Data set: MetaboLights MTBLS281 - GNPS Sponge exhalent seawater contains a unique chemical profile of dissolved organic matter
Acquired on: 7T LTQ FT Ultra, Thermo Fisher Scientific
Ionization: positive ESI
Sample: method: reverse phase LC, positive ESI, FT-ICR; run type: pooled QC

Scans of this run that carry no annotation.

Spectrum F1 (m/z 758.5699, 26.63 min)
740.240 ... 100
720.199 ... 69
714.514 ... 45
741.396 ... 42
518.937 ... 38
740.853 ... 34
300.129 ... 33
382.095 ... 32
386.245 ... 32
324.094 ... 28
546.725 ... 28
467.470 ... 27
339.116 ... 26
739.321 ... 26
439.092 ... 25
349.069 ... 24
505.188 ... 23
488.218 ... 21
351.987 ... 21
622.099 ... 19
294.893 ... 18
409.246 ... 18

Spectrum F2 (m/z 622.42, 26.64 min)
604.250 ... 100
605.084 ... 92
594.257 ... 60
465.237 ... 38
592.203 ... 31
578.974 ... 26
577.205 ... 25
603.462 ... 24
575.999 ... 23
535.408 ... 22
298.194 ... 22
412.100 ... 22
468.108 ... 21
333.282 ... 20
547.321 ... 20
595.310 ... 20
511.296 ... 19
387.267 ... 18
542.028 ... 18
393.166 ... 18
585.481 ... 17
540.927 ... 17

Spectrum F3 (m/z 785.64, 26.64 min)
767.068 ... 100
683.082 ... 95
743.614 ... 86
785.644 ... 75
739.650 ... 59
749.339 ... 50
685.028 ... 46
708.401 ... 45
403.352 ... 34
741.436 ... 30
635.406 ... 29
548.383 ... 28
717.134 ... 28
464.882 ... 27
767.714 ... 27
748.813 ... 27
461.659 ... 26
738.837 ... 25
367.263 ... 25
489.420 ... 24
764.505 ... 21
521.348 ... 21

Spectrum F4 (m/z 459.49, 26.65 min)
441.115 ... 100
442.153 ... 39
415.265 ... 24
414.272 ... 17
416.285 ... 16
430.866 ... 13
412.983 ... 13
423.200 ... 13
387.094 ... 13
399.125 ... 13
402.121 ... 8
379.191 ... 8
397.246 ... 8
400.335 ... 8
432.297 ... 8
347.000 ... 6
343.281 ... 6
293.162 ... 6
443.203 ... 6
417.243 ... 6
428.278 ... 5
424.295 ... 5

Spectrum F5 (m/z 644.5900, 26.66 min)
626.380 ... 100
627.277 ... 68
600.316 ... 42
601.259 ... 24
616.373 ... 19
521.503 ... 18
581.015 ... 16
400.898 ... 15
576.208 ... 15
586.984 ... 15
563.217 ... 14
528.498 ... 13
421.474 ... 13
572.429 ... 12
339.144 ... 12
496.317 ... 11
577.027 ... 10
585.432 ... 10
435.142 ... 9
203.219 ... 9
480.201 ... 9
416.041 ... 8

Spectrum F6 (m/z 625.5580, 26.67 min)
373.311 ... 100
607.140 ... 50
551.499 ... 50
608.025 ... 39
579.511 ... 25
369.372 ... 24
569.334 ... 24
351.314 ... 19
556.545 ... 18
413.201 ... 18
390.967 ... 17
589.327 ... 14
285.164 ... 13
409.267 ... 12
353.250 ... 10
497.100 ... 10
563.080 ... 10
226.057 ... 10
405.364 ... 10
567.135 ... 9
422.502 ... 8
407.161 ... 8

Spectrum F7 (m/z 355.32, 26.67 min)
313.198 ... 100
314.142 ... 92
337.124 ... 63
332.188 ... 36
330.987 ... 29
338.066 ... 25
295.145 ... 21
309.119 ... 19
311.144 ... 14
296.246 ... 14
328.060 ... 12
327.054 ... 10
310.043 ... 8
312.093 ... 8
297.196 ... 8
291.240 ... 7
293.207 ... 7
323.225 ... 6
255.225 ... 6
294.076 ... 5
210.127 ... 5
341.166 ... 5

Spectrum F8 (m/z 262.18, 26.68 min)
244.083 ... 100
245.052 ... 22
216.113 ... 14
220.113 ... 13
234.137 ... 13
219.199 ... 12
218.207 ... 12
203.248 ... 11
247.187 ... 8
226.276 ... 8
206.156 ... 7
202.084 ... 7
188.236 ... 7
233.080 ... 6
190.224 ... 6
176.101 ... 6
217.137 ... 5
232.169 ... 5
235.257 ... 5
204.224 ... 5
161.114 ... 4
230.105 ... 4

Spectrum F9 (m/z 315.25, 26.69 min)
241.028 ... 100
185.029 ... 17
297.055 ... 11
259.046 ... 11
298.104 ... 4
273.179 ... 3
271.066 ... 3
269.267 ... 3
287.140 ... 2

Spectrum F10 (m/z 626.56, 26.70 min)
569.349 ... 100
552.557 ... 100
373.295 ... 78
608.171 ... 71
374.346 ... 52
551.433 ... 51
570.196 ... 48
583.200 ... 39
609.244 ... 32
590.264 ... 29
392.138 ... 26
582.342 ... 25
414.915 ... 23
241.004 ... 22
370.366 ... 22
528.386 ... 21
318.137 ... 21
346.227 ... 20
477.419 ... 19
566.268 ... 19
534.104 ... 19
568.367 ... 17

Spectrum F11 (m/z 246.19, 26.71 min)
228.055 ... 100
215.154 ... 33
229.112 ... 33
200.094 ... 25
218.114 ... 24
204.151 ... 24
187.963 ... 19
203.006 ... 19
202.162 ... 18
185.964 ... 16
205.091 ... 11
201.022 ... 11
216.057 ... 11
230.272 ... 10
187.048 ... 9
231.133 ... 8
190.124 ... 7
176.039 ... 7
214.135 ... 6
217.109 ... 6
145.905 ... 6
159.950 ... 5

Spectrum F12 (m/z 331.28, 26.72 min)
313.254 ... 100
314.274 ... 4

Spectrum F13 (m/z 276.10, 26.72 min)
258.124 ... 100
259.036 ... 30
230.002 ... 24
248.128 ... 21
232.074 ... 18
214.107 ... 17
217.108 ... 16
234.075 ... 14
206.102 ... 12
216.043 ... 12
217.986 ... 11
257.179 ... 11
261.018 ... 9
186.068 ... 8
202.147 ... 8
230.909 ... 7
247.005 ... 6
246.134 ... 6
233.120 ... 5
176.996 ... 5
215.213 ... 5
188.178 ... 5

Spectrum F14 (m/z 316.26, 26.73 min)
242.095 ... 100
241.072 ... 30
186.016 ... 12
298.064 ... 11
260.016 ... 11
185.041 ... 11
259.114 ... 3
299.102 ... 3
288.106 ... 2
270.215 ... 2
256.197 ... 2

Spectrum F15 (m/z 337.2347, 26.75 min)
319.121 ... 100
320.177 ... 41
293.238 ... 14
318.189 ... 14
291.242 ... 14
310.205 ... 13
278.199 ... 13
295.104 ... 11
309.154 ... 11
277.125 ... 11
275.225 ... 10
301.147 ... 10
279.139 ... 9
281.211 ... 8
294.089 ... 8
292.363 ... 7
141.156 ... 7
308.144 ... 6
296.130 ... 5
255.102 ... 5
273.097 ... 5
251.099 ... 4

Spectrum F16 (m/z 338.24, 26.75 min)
320.114 ... 100
321.158 ... 29
310.250 ... 17
292.051 ... 14
294.065 ... 14
293.055 ... 10
296.061 ... 10
295.137 ... 9
279.100 ... 8
311.144 ... 7
324.248 ... 7
309.106 ... 7
265.974 ... 6
280.089 ... 5
282.203 ... 5
195.995 ... 4
264.070 ... 4
218.092 ... 4
302.211 ... 4
267.262 ... 4
278.198 ... 3
201.851 ... 3

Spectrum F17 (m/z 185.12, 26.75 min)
138.963 ... 100
120.997 ... 32
167.006 ... 26
148.925 ... 18
157.141 ... 10
131.082 ... 5
80.975 ... 5
143.021 ... 4
111.006 ... 3
125.055 ... 2
95.036 ... 2
107.069 ... 2

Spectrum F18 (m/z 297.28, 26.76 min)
265.177 ... 100
279.039 ... 57
247.158 ... 45
280.083 ... 29
238.158 ... 14
268.995 ... 14
255.057 ... 14
251.202 ... 10
239.088 ... 8
261.075 ... 8
252.069 ... 8
254.202 ... 8
237.066 ... 7
256.009 ... 6
241.101 ... 6
199.196 ... 6
226.028 ... 6
268.146 ... 6
253.179 ... 5
181.156 ... 5
213.167 ... 5
281.038 ... 5

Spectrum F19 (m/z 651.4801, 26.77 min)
337.159 ... 100
633.504 ... 72
632.819 ... 50
619.301 ... 23
577.069 ... 21
607.048 ... 20
589.239 ... 17
506.407 ... 16
591.080 ... 16
381.468 ... 14
634.261 ... 13
356.940 ... 13
604.222 ... 13
553.172 ... 11
570.829 ... 11
491.020 ... 10
549.140 ... 10
616.302 ... 10
585.200 ... 10
533.235 ... 10
505.096 ... 10
569.885 ... 9

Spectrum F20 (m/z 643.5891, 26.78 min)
625.279 ... 100
606.989 ... 43
597.020 ... 36
515.230 ... 31
599.164 ... 31
507.694 ... 23
613.290 ... 22
563.358 ... 22
479.239 ... 20
465.745 ... 20
567.213 ... 20
626.695 ... 18
337.173 ... 18
607.630 ... 18
292.144 ... 17
397.276 ... 16
311.216 ... 16
497.094 ... 15
321.999 ... 15
335.216 ... 14
331.234 ... 13
353.087 ... 12

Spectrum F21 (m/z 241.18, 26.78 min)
185.033 ... 100
223.059 ... 19
167.028 ... 5
196.147 ... 4
213.003 ... 4
224.153 ... 4
203.042 ... 4
182.115 ... 3
196.999 ... 3
209.109 ... 2
195.004 ... 2

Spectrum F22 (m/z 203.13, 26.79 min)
185.024 ... 100
175.074 ... 20
188.130 ... 13
160.971 ... 7
161.883 ... 6
174.096 ... 5
142.972 ... 5
146.994 ... 4
185.985 ... 3
144.947 ... 3
159.033 ... 2

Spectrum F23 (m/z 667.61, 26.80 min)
649.140 ... 100
623.281 ... 56
650.513 ... 53
615.057 ... 50
605.054 ... 44
603.555 ... 36
637.195 ... 30
588.052 ... 27
631.901 ... 26
640.201 ... 25
630.968 ... 23
624.322 ... 23
607.468 ... 23
477.413 ... 22
626.072 ... 22
622.281 ... 22
389.442 ... 21
577.006 ... 21
377.123 ... 20
511.559 ... 19
566.016 ... 19
429.168 ... 18

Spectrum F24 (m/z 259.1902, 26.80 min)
242.076 ... 100
241.116 ... 10
243.274 ... 7
216.107 ... 6
232.048 ... 6
217.168 ... 5
218.156 ... 4
200.081 ... 4
215.007 ... 4
200.971 ... 3
231.138 ... 3
230.099 ... 3
244.120 ... 3
214.235 ... 3
189.105 ... 3
204.248 ... 2
219.154 ... 2
245.255 ... 2
202.118 ... 2
188.224 ... 2
162.183 ... 2

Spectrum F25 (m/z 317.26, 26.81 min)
243.090 ... 100
242.018 ... 44
299.028 ... 33
241.066 ... 20
260.892 ... 19
187.063 ... 12
186.107 ... 11
300.168 ... 10
271.071 ... 9
184.918 ... 7
289.120 ... 5
257.255 ... 4
272.186 ... 4
275.087 ... 3
274.080 ... 3
259.841 ... 3
272.871 ... 3
285.082 ... 3
281.161 ... 3
246.058 ... 3
204.969 ... 2
258.987 ... 2

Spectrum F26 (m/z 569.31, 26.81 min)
551.336 ... 100
525.222 ... 41
552.140 ... 23
526.397 ... 20
524.248 ... 20
509.194 ... 16
425.149 ... 14
533.390 ... 13
481.302 ... 13
281.158 ... 13
453.291 ... 11
441.218 ... 10
507.338 ... 10
313.167 ... 10
272.854 ... 9
550.370 ... 9
540.823 ... 9
483.091 ... 9
443.185 ... 9
489.081 ... 8
417.495 ... 8
337.274 ... 8

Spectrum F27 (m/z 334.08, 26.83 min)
316.155 ... 100
315.169 ... 37
288.043 ... 29
290.147 ... 23
306.180 ... 22
289.044 ... 20
317.099 ... 16
298.166 ... 15
292.162 ... 13
274.136 ... 12
305.175 ... 11
275.159 ... 9
272.195 ... 9
291.034 ... 9
287.054 ... 8
273.201 ... 8
271.116 ... 7
276.209 ... 7
319.158 ... 6
302.033 ... 5
252.249 ... 5
246.141 ... 5

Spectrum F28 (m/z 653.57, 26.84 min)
635.202 ... 100
609.316 ... 50
617.463 ... 43
383.305 ... 36
635.917 ... 33
612.087 ... 32
593.544 ... 24
525.258 ... 22
338.966 ... 22
404.169 ... 21
407.126 ... 19
625.153 ... 19
500.437 ... 18
200.998 ... 17
328.044 ... 16
461.034 ... 16
643.645 ... 16
327.154 ... 16
634.643 ... 16
603.247 ... 16
551.318 ... 15
595.241 ... 15

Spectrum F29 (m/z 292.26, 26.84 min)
219.222 ... 100
274.128 ... 45
275.075 ... 20
264.225 ... 17
246.054 ... 10
256.090 ... 8
265.239 ... 6
233.127 ... 4
236.164 ... 4
277.025 ... 4
231.975 ... 4
276.141 ... 4
263.139 ... 4
248.135 ... 3
252.207 ... 3
251.126 ... 3
166.176 ... 3
234.034 ... 2
230.146 ... 2
249.127 ... 2
257.062 ... 2
206.179 ... 2

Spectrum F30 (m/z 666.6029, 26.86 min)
649.474 ... 100
648.132 ... 96
619.874 ... 67
594.360 ... 64
603.245 ... 62
648.827 ... 60
621.361 ... 54
623.141 ... 47
558.306 ... 46
639.487 ... 43
629.632 ... 41
507.414 ... 40
631.265 ... 33
601.966 ... 32
404.493 ... 29
411.896 ... 28
452.129 ... 27
556.647 ... 27
520.289 ... 26
623.779 ... 26
459.310 ... 25
338.127 ... 25

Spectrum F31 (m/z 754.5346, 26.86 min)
695.351 ... 100
571.282 ... 24
737.161 ... 11
736.196 ... 8
639.108 ... 6
549.189 ... 5
682.511 ... 5
708.415 ... 4
564.471 ... 4
610.048 ... 3
437.107 ... 3
622.225 ... 3
324.129 ... 3
521.828 ... 3
325.234 ... 3
668.834 ... 3
664.092 ... 3
594.576 ... 3
418.212 ... 2
381.375 ... 2
460.357 ... 2
421.971 ... 2

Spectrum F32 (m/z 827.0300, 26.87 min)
809.237 ... 100
808.418 ... 36
714.820 ... 33
767.636 ... 32
559.360 ... 28
791.068 ... 27
585.537 ... 20
697.350 ... 20
521.168 ... 20
480.259 ... 19
782.482 ... 19
361.137 ... 17
373.132 ... 17
499.363 ... 17
305.208 ... 15
766.760 ... 15
523.900 ... 14
528.309 ... 14
528.923 ... 13
807.328 ... 13
769.341 ... 13
763.938 ... 13

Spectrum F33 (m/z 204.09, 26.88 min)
186.009 ... 100
125.862 ... 63
167.908 ... 36
189.062 ... 15
175.960 ... 14
163.065 ... 9
162.068 ... 8
186.938 ... 8
122.109 ... 8
138.002 ... 8
175.089 ... 6
135.971 ... 6
160.107 ... 5
134.165 ... 5
143.963 ... 4
173.948 ... 4
147.899 ... 4
110.110 ... 3
121.039 ... 3
147.061 ... 2
120.015 ... 2
155.975 ... 2

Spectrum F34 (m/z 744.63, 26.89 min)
726.305 ... 100
698.395 ... 33
424.066 ... 29
716.210 ... 29
727.241 ... 25
331.203 ... 25
613.244 ... 23
700.433 ... 21
508.103 ... 20
392.225 ... 20
481.124 ... 19
465.112 ... 18
684.232 ... 18
350.940 ... 18
517.388 ... 17
616.351 ... 17
631.566 ... 16
699.924 ... 16
722.214 ... 15
701.218 ... 14
411.936 ... 14
673.204 ... 14

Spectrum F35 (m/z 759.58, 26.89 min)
741.345 ... 100
701.414 ... 54
723.303 ... 35
639.700 ... 33
713.436 ... 24
479.147 ... 23
678.997 ... 22
431.239 ... 19
374.146 ... 18
437.175 ... 15
551.455 ... 13
613.501 ... 13
704.902 ... 12
334.312 ... 11
379.020 ... 11
455.345 ... 11
507.307 ... 11
444.660 ... 10
349.001 ... 10
355.172 ... 10
333.378 ... 10
642.163 ... 10

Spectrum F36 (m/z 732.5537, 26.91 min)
714.327 ... 100
496.256 ... 80
697.229 ... 37
711.304 ... 33
696.405 ... 33
688.487 ... 29
450.017 ... 29
563.546 ... 28
527.580 ... 28
490.397 ... 27
388.340 ... 24
674.415 ... 24
541.373 ... 24
345.074 ... 22
709.044 ... 21
644.337 ... 21
672.706 ... 21
211.253 ... 20
480.094 ... 20
358.210 ... 20
402.412 ... 16
538.012 ... 16

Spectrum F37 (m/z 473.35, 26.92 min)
431.266 ... 100
413.273 ... 77
455.113 ... 27
429.276 ... 11
456.141 ... 10
430.142 ... 6
437.175 ... 5
415.064 ... 4
428.206 ... 4
446.274 ... 3
416.433 ... 3
425.321 ... 3
444.956 ... 3
454.223 ... 3
411.166 ... 3
397.265 ... 2
410.461 ... 2
414.263 ... 2
400.189 ... 2
438.166 ... 2
345.234 ... 2
291.338 ... 2

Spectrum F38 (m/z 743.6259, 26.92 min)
724.870 ... 100
699.017 ... 40
725.590 ... 38
429.089 ... 23
714.984 ... 23
714.320 ... 22
413.250 ... 21
431.288 ... 20
415.029 ... 19
518.559 ... 18
625.181 ... 18
726.439 ... 16
615.555 ... 16
624.337 ... 15
643.459 ... 15
310.153 ... 14
521.400 ... 13
425.256 ... 13
705.647 ... 13
364.216 ... 13
568.388 ... 12
583.324 ... 12

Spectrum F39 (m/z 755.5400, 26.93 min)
696.353 ... 100
709.137 ... 14
572.461 ... 14
737.344 ... 12
711.386 ... 10
695.594 ... 8
695.075 ... 8
738.370 ... 7
512.494 ... 6
642.352 ... 6
390.226 ... 5
579.435 ... 5
719.220 ... 5
650.825 ... 5
345.034 ... 5
515.219 ... 5
453.032 ... 4
565.311 ... 4
627.406 ... 4
408.826 ... 4
550.603 ... 4
401.022 ... 4

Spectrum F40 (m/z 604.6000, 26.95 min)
586.269 ... 100
587.253 ... 78
577.222 ... 41
561.241 ... 35
560.189 ... 31
545.412 ... 25
477.182 ... 20
563.113 ... 19
568.868 ... 19
550.304 ... 18
533.118 ... 17
566.859 ... 17
506.221 ... 16
539.736 ... 15
569.715 ... 15
398.307 ... 15
397.277 ... 14
459.166 ... 14
453.270 ... 13
443.023 ... 12
542.238 ... 12
394.259 ... 11

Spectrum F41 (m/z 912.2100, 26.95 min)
479.090 ... 100
894.293 ... 81
528.976 ... 69
509.319 ... 69
853.424 ... 69
445.228 ... 61
708.978 ... 60
491.229 ... 60
428.154 ... 52
849.325 ... 49
893.286 ... 48
808.579 ... 43
780.323 ... 42
868.156 ... 41
803.241 ... 40
510.230 ... 40
877.230 ... 38
638.325 ... 37
503.368 ... 37
749.930 ... 37
875.901 ... 35
867.322 ... 35

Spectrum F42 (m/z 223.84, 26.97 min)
206.036 ... 100
205.091 ... 98
182.928 ... 61
164.984 ... 42
207.035 ... 31
178.111 ... 28
182.145 ... 28
176.965 ... 25
164.019 ... 24
195.133 ... 23
163.079 ... 21
208.083 ... 17
181.102 ... 17
196.063 ... 16
167.998 ... 15
179.152 ... 15
180.147 ... 10
154.086 ... 10
124.022 ... 10
192.197 ... 9
209.057 ... 9
152.973 ... 8

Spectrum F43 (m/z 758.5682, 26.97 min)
639.590 ... 100
740.343 ... 92
616.599 ... 74
437.202 ... 61
741.361 ... 53
422.451 ... 47
449.212 ... 45
715.673 ... 45
373.181 ... 35
714.685 ... 35
675.953 ... 34
742.146 ... 30
521.130 ... 29
306.274 ... 29
347.183 ... 27
644.410 ... 26
432.971 ... 24
477.197 ... 24
712.415 ... 23
680.333 ... 23
722.079 ... 22
462.758 ... 22

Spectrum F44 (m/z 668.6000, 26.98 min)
651.307 ... 100
650.455 ... 36
625.458 ... 34
632.146 ... 31
622.225 ... 21
566.339 ... 21
509.028 ... 21
609.376 ... 20
649.926 ... 20
491.262 ... 20
296.097 ... 20
641.483 ... 18
431.253 ... 18
535.306 ... 17
347.076 ... 17
294.084 ... 15
473.212 ... 15
418.041 ... 15
497.221 ... 14
608.406 ... 13
464.237 ... 13
627.152 ... 13

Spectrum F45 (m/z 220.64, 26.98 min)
202.108 ... 100
203.029 ... 84
178.057 ... 38
177.107 ... 35
204.102 ... 35
178.980 ... 26
164.165 ... 24
176.062 ... 23
174.965 ... 20
192.003 ... 20
162.059 ... 20
161.123 ... 19
191.085 ... 14
205.120 ... 11
173.964 ... 11
193.074 ... 9
124.027 ... 9
189.051 ... 9
149.979 ... 8
164.955 ... 8
153.086 ... 8
159.951 ... 8

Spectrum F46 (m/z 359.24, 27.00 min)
341.010 ... 100
342.116 ... 79
313.193 ... 35
316.279 ... 31
331.133 ... 30
314.188 ... 29
315.076 ... 21
323.177 ... 19
300.094 ... 15
301.108 ... 13
330.310 ... 11
299.281 ... 10
303.130 ... 9
271.903 ... 9
317.923 ... 8
288.192 ... 8
317.087 ... 8
286.032 ... 8
343.254 ... 8
295.099 ... 8
340.098 ... 8
245.988 ... 8

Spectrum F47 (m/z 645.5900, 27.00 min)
626.987 ... 100
627.666 ... 46
378.235 ... 26
564.912 ... 24
375.124 ... 23
443.046 ... 23
601.484 ... 23
583.577 ... 21
617.315 ... 20
602.036 ... 19
588.254 ... 19
462.240 ... 18
457.313 ... 18
628.376 ... 18
311.278 ... 18
609.735 ... 18
411.361 ... 16
499.162 ... 15
516.133 ... 15
424.925 ... 15
419.333 ... 14
333.265 ... 14

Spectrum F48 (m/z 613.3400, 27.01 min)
595.179 ... 100
569.376 ... 27
577.138 ... 27
488.029 ... 20
586.326 ... 20
549.413 ... 16
567.003 ... 15
595.979 ... 15
554.990 ... 14
387.106 ... 11
531.284 ... 11
570.113 ... 10
567.765 ... 10
551.158 ... 10
526.562 ... 10
279.234 ... 9
525.762 ... 9
322.113 ... 9
578.431 ... 9
463.292 ... 8
473.133 ... 8
503.490 ... 8

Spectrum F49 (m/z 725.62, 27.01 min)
707.326 ... 100
431.252 ... 39
478.271 ... 33
651.875 ... 28
689.031 ... 27
511.954 ... 26
696.917 ... 26
427.375 ... 26
663.513 ... 25
393.317 ... 25
473.358 ... 23
495.303 ... 23
247.138 ... 22
387.245 ... 21
448.944 ... 21
682.277 ... 21
310.275 ... 20
353.169 ... 19
443.071 ... 19
667.713 ... 19
689.934 ... 19
454.215 ... 18

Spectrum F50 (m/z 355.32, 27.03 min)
314.202 ... 100
313.149 ... 81
337.113 ... 41
332.030 ... 28
338.153 ... 26
331.089 ... 19
296.118 ... 11
311.189 ... 11
295.187 ... 8
312.171 ... 8
327.107 ... 6
309.236 ... 6
328.268 ... 6
310.244 ... 6
324.274 ... 4
297.319 ... 4
319.243 ... 4
215.198 ... 3
293.116 ... 3
267.124 ... 3
285.023 ... 2
176.012 ... 2

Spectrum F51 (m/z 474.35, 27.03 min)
431.206 ... 100
413.230 ... 79
432.236 ... 51
414.212 ... 43
456.142 ... 39
457.285 ... 29
416.140 ... 11
438.216 ... 10
455.343 ... 9
430.304 ... 9
428.306 ... 8
429.196 ... 7
433.160 ... 6
417.124 ... 6
301.169 ... 5
257.115 ... 5
347.938 ... 5
364.142 ... 5
437.466 ... 5
458.121 ... 5
401.056 ... 5
427.202 ... 4

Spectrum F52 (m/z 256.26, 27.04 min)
238.016 ... 100
228.025 ... 39
214.045 ... 31
229.029 ... 31
87.957 ... 22
239.118 ... 21
241.129 ... 20
211.116 ... 19
102.041 ... 17
242.119 ... 17
212.108 ... 14
200.082 ... 14
216.005 ... 13
115.917 ... 12
197.105 ... 12
172.177 ... 11
182.064 ... 11
213.134 ... 11
198.077 ... 11
209.980 ... 10
199.172 ... 10
240.019 ... 10

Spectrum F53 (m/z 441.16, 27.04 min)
423.207 ... 100
422.185 ... 55
424.280 ... 37
397.243 ... 30
395.220 ... 26
405.303 ... 23
396.301 ... 19
378.134 ... 17
380.023 ... 16
413.207 ... 15
398.178 ... 14
411.187 ... 12
394.061 ... 12
268.246 ... 11
337.260 ... 11
381.176 ... 11
345.137 ... 10
384.262 ... 10
325.019 ... 10
295.015 ... 9
353.348 ... 9
404.457 ... 9

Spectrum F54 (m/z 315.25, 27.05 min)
241.039 ... 100
184.985 ... 17
259.031 ... 13
297.062 ... 5

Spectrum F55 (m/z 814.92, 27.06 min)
754.509 ... 100
785.390 ... 42
572.220 ... 32
734.272 ... 31
779.015 ... 30
796.556 ... 30
368.282 ... 29
396.390 ... 29
758.445 ... 25
756.478 ... 24
699.307 ... 24
415.260 ... 23
771.520 ... 19
497.152 ... 19
797.057 ... 19
496.404 ... 18
679.084 ... 17
592.484 ... 17
362.387 ... 17
697.157 ... 17
770.997 ... 16
537.075 ... 16

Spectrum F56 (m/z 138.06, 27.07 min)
95.975 ... 100
96.949 ... 60
110.000 ... 41
120.929 ... 32
97.871 ... 24
94.964 ... 23
120.037 ... 16
82.017 ... 10
110.987 ... 10
68.991 ... 8
81.006 ... 8
93.986 ... 7
136.119 ... 4
83.960 ... 2

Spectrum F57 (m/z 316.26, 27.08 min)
242.051 ... 100
298.073 ... 39
241.012 ... 32
185.970 ... 15
260.039 ... 13
299.215 ... 12
270.073 ... 11
185.116 ... 9
288.149 ... 9
274.031 ... 6
271.063 ... 6
273.137 ... 5
257.216 ... 4
272.339 ... 4
256.076 ... 4
244.037 ... 4
228.074 ... 4
258.980 ... 4
274.956 ... 4
258.055 ... 3
245.979 ... 3
289.070 ... 3

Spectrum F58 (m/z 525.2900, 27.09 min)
507.155 ... 100
508.192 ... 42
481.239 ... 39
506.410 ... 29
463.242 ... 23
498.153 ... 18
490.428 ... 16
349.220 ... 15
467.382 ... 15
451.428 ... 15
421.032 ... 14
497.051 ... 14
465.100 ... 14
479.254 ... 13
464.278 ... 11
489.234 ... 11
419.164 ... 11
468.236 ... 11
409.105 ... 10
495.975 ... 10
364.069 ... 10
449.130 ... 9

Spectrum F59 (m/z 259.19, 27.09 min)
241.055 ... 100
242.104 ... 19
231.097 ... 13
214.075 ... 11
200.199 ... 10
217.129 ... 9
215.173 ... 7
229.110 ... 7
245.174 ... 6
218.193 ... 5
201.121 ... 4
188.148 ... 4
213.059 ... 4
216.146 ... 4
232.143 ... 3
227.232 ... 3
189.201 ... 3
243.190 ... 3
187.094 ... 3
244.145 ... 3
199.099 ... 3
175.038 ... 3

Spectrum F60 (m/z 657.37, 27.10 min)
639.344 ... 100
638.465 ... 50
593.272 ... 22
620.690 ... 18
589.097 ... 18
511.354 ... 18
531.250 ... 18
529.187 ... 17
439.146 ... 16
537.448 ... 14
471.825 ... 14
596.405 ... 14
640.203 ... 14
603.600 ... 13
577.659 ... 13
613.423 ... 13
615.299 ... 12
343.180 ... 12
599.783 ... 12
598.100 ... 12
583.411 ... 12
614.293 ... 12

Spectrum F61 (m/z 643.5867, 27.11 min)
625.232 ... 100
626.132 ... 77
599.183 ... 51
615.130 ... 40
607.130 ... 37
542.675 ... 29
611.350 ... 25
415.288 ... 25
598.247 ... 25
541.073 ... 20
449.299 ... 19
293.305 ... 18
628.183 ... 17
575.582 ... 15
471.168 ... 14
574.791 ... 14
515.664 ... 14
609.381 ... 14
541.664 ... 13
466.748 ... 13
378.328 ... 12
543.983 ... 12

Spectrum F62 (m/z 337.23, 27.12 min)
319.165 ... 100
320.200 ... 29
278.155 ... 20
294.192 ... 19
277.031 ... 18
309.283 ... 17
291.219 ... 15
295.271 ... 15
293.227 ... 13
310.274 ... 12
292.098 ... 10
296.282 ... 10
301.086 ... 9
275.176 ... 9
263.020 ... 9
264.239 ... 8
318.330 ... 8
266.205 ... 7
305.134 ... 6
281.210 ... 6
268.210 ... 6
253.201 ... 6

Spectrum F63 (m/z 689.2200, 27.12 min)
671.188 ... 100
670.313 ... 48
644.250 ... 22
304.064 ... 19
443.265 ... 17
355.303 ... 16
620.063 ... 15
429.203 ... 15
598.297 ... 14
448.323 ... 14
628.108 ... 13
640.007 ... 13
600.401 ... 12
587.359 ... 12
371.349 ... 12
395.151 ... 12
512.202 ... 12
621.167 ... 12
675.443 ... 11
645.509 ... 11
562.306 ... 11
533.403 ... 11
